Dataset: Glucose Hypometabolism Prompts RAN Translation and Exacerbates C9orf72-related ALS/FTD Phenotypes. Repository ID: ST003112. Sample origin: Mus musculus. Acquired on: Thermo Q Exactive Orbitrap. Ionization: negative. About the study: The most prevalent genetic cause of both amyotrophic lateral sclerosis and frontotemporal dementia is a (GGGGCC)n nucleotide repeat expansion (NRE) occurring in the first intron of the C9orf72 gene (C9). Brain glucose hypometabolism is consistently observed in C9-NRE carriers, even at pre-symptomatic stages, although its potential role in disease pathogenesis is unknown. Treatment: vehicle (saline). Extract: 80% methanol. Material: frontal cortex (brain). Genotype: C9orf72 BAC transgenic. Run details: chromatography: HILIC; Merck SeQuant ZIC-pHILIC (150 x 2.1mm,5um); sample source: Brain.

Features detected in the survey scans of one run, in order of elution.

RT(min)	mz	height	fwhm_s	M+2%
11.83	131.071	3.5e4	40	-
11.83	117.075	3.1e4	30	-
11.83	133.052	2.5e4	14	-
11.83	134.025	2.2e4	10	-
11.83	149.945	2.1e4	9	-
11.83	172.098	2.0e4	9	-
11.83	169.050	1.9e4	14	-
11.83	138.980	1.8e4	5	-
11.85	459.031	1.6e5	7	-
11.85	311.015	1.1e5	7	-
11.85	401.025	6.9e4	6	-
11.85	233.077	6.5e4	13	-
11.85	154.087	4.8e4	20	-
11.85	425.983	4.4e4	7	-
11.85	364.052	3.6e4	9	-
11.85	150.019	2.8e4	15	-
11.85	125.043	2.8e4	10	-
11.85	139.051	2.8e4	20	-
11.85	256.236	2.5e4	25	-
11.85	115.051	2.2e4	17	-
11.87	187.097	5.4e4	23	-
11.87	181.014	4.8e4	9	-
11.87	86.025	3.5e4	33	-
11.87	157.006	2.8e4	14	-
11.89	99.006	2.4e5	28	-
11.89	152.035	6.1e4	350	-
11.89	232.979	5.5e4	18	-
11.89	166.054	5.1e4	23	-
11.89	95.025	4.8e4	24	-
11.89	132.982	3.4e4	15	-
11.91	221.060	2.0e5	13	-
11.91	123.056	6.4e4	20	-
11.91	112.988	3.2e4	7	-
11.93	71.014	2.4e5	6	-
11.93	426.042	1.1e5	7	-
11.93	174.992	6.4e4	23	-
11.93	157.014	5.6e4	15	-
11.95	253.050	1.1e5	8	-
11.95	156.912	7.9e4	6	-
11.97	228.028	1.1e5	10	-
11.97	127.003	9.4e4	5	-
11.97	116.007	6.8e4	13	-
11.99	568.100	1.7e5	13	-
11.99	130.040	3.5e4	70	-
11.99	72.009	2.8e4	8	-
12.01	385.128	5.3e4	10	-
12.01	75.883	4.6e4	10	-
12.03	112.999	2.6e5	132	-
12.03	273.966	1.2e5	13	-
12.03	427.065	1.1e5	7	-
12.03	96.993	9.1e4	13	-
12.03	373.047	4.0e4	12	-
12.05	196.023	2.6e5	14	-
12.05	70.030	1.4e5	10	-
12.05	387.044	1.1e5	13	-
12.05	154.062	5.0e4	17	-
12.07	498.076	2.4e5	10	-
12.07	154.014	2.1e5	45	-
12.07	272.008	8.1e4	13	-
12.09	162.020	1.0e5	91	-
12.09	123.009	9.2e4	45	-
12.11	103.040	1.3e5	8	-
12.11	623.052	1.3e5	10	-
12.13	243.027	1.3e5	10	-
12.13	127.051	8.1e4	118	-
12.13	143.071	6.4e4	329	-
12.13	108.045	5.5e4	6	-
12.15	613.140	8.1e4	7	-
12.15	173.795	8.1e4	7	-
12.15	135.045	7.2e4	331	-
12.15	250.144	5.8e4	17	-
12.15	157.006	4.0e4	15	-
12.15	503.999	4.0e4	9	-
12.17	164.035	5.0e4	47	-
12.17	642.083	3.8e4	7	-
12.19	344.038	2.4e5	12	-
12.19	239.034	1.7e5	12	-
12.19	153.019	5.1e4	11	-
12.19	258.038	3.7e4	10	-
12.19	218.030	2.9e4	11	-
12.21	168.991	2.3e5	12	-
12.21	191.056	6.6e4	327	-
12.21	164.071	6.4e4	20	-
12.21	467.034	4.5e4	5	-
12.21	155.035	4.3e4	17	-
12.21	393.053	3.9e4	10	-
12.21	99.020	3.4e4	58	-
12.21	228.028	3.3e4	14	-
12.21	448.004	3.2e4	7	-
12.21	163.015	2.5e4	37	-
12.21	261.073	2.2e4	6	-
12.23	384.078	1.5e5	17	-
12.23	628.054	8.3e4	6	-
12.23	85.029	8.1e4	30	-
12.23	127.003	7.6e4	25	-
12.23	372.970	5.8e4	7	-
12.23	171.139	5.7e4	324	-
12.23	390.981	5.5e4	7	-
12.23	278.025	4.9e4	5	-
12.23	187.098	4.8e4	11	-
12.23	115.076	4.7e4	14	-
12.23	200.056	4.7e4	10	-
12.23	803.105	4.4e4	9	-
12.23	87.020	3.9e4	332	-
12.23	182.045	3.8e4	12	-
12.23	256.236	3.5e4	17	-
12.23	203.104	3.2e4	5	-
12.23	169.061	2.9e4	7	-
12.23	140.046	2.7e4	5	-
12.26	302.533	2.1e5	14	-
12.26	522.087	7.1e4	7	-
12.26	232.979	6.8e4	12	-
12.26	156.912	6.6e4	12	-
12.26	187.025	4.4e4	11	-
12.26	125.899	4.3e4	20	-
12.26	119.039	3.3e4	9	-
12.26	100.985	3.2e4	9	-
12.26	137.003	2.9e4	14	-
12.26	203.022	2.6e4	5	-
12.26	154.947	2.4e4	9	-
12.26	348.005	2.4e4	7	-
12.26	92.975	2.4e4	6	-
12.28	247.039	1.4e5	11	-
12.28	231.027	5.8e4	9	-
12.28	131.071	4.4e4	325	-
12.28	369.021	4.3e4	6	-
12.28	149.024	3.8e4	50	-
12.28	150.056	3.5e4	55	-
12.28	100.040	3.5e4	11	-
12.28	165.030	3.0e4	21	-
12.28	361.017	2.8e4	11	-
12.28	142.996	2.8e4	11	-
12.28	600.085	2.3e4	6	-
12.28	284.267	2.0e4	6	-
12.28	157.061	1.9e4	10	-
12.28	141.092	1.8e4	7	-
12.30	331.984	2.3e5	5	-
12.30	404.060	2.3e5	6	-
12.30	174.103	1.3e5	5	-
12.30	125.900	6.5e4	20	-
12.30	165.040	5.9e4	29	-
12.30	294.000	5.7e4	5	-
12.30	421.038	4.7e4	6	-
12.30	203.067	3.2e4	6	-
12.30	168.030	3.0e4	12	-
12.30	618.085	2.8e4	9	-
12.30	186.040	2.6e4	9	-
12.30	166.014	2.3e4	53	-
12.30	383.046	2.0e4	8	-
12.30	121.041	2.0e4	8	-
12.32	159.030	6.7e4	19	-
12.32	158.046	4.2e4	17	-
12.32	459.030	4.0e4	8	-
12.32	89.021	3.9e4	9	-
12.32	152.071	3.9e4	10	-
12.32	439.049	3.4e4	5	-
12.32	257.176	3.2e4	59	-
12.32	117.039	2.6e4	6	-
12.32	155.071	2.3e4	9	-
12.32	147.049	2.1e4	11	-
12.34	402.994	1.5e5	5	-
12.34	202.035	7.4e4	9	-
12.34	523.998	7.3e4	6	-
12.34	253.050	6.4e4	13	-
12.34	147.946	4.9e4	218	-
12.34	184.061	3.6e4	59	-
12.34	314.993	3.4e4	20	-
12.34	160.061	3.2e4	9	-
12.34	345.016	2.9e4	5	-
12.34	296.982	2.6e4	14	-
12.34	89.002	2.4e4	32	-
12.34	158.127	2.2e4	46	-
12.34	171.041	2.1e4	13	-
12.34	133.041	2.1e4	8	-
12.34	111.028	1.8e4	11	-
12.34	139.040	1.7e4	12	-
12.36	369.994	1.8e5	9	-
12.36	96.965	1.2e5	11	-
12.36	485.101	8.3e4	14	-
12.36	123.056	7.9e4	322	-
12.36	266.967	7.3e4	8	-
12.36	189.004	6.3e4	13	-
12.36	386.973	6.2e4	11	-
12.36	157.087	6.1e4	330	-
12.36	542.993	5.0e4	8	-
12.36	254.958	4.6e4	24	-
12.36	88.988	4.4e4	53	-
12.36	706.812	3.5e4	18	-
12.36	260.024	3.5e4	33	-
12.36	138.980	3.2e4	13	-
12.36	137.986	2.8e4	9	-
12.36	262.093	2.6e4	25	-
12.36	83.014	2.5e4	20	-
12.36	193.035	2.3e4	11	-
12.38	237.988	1.2e5	16	-
12.38	195.016	1.1e5	13	-
12.38	194.934	1.0e5	14	-
12.38	496.863	5.9e4	14	-
12.38	131.090	5.7e4	60	-
12.38	684.831	5.3e4	11	-
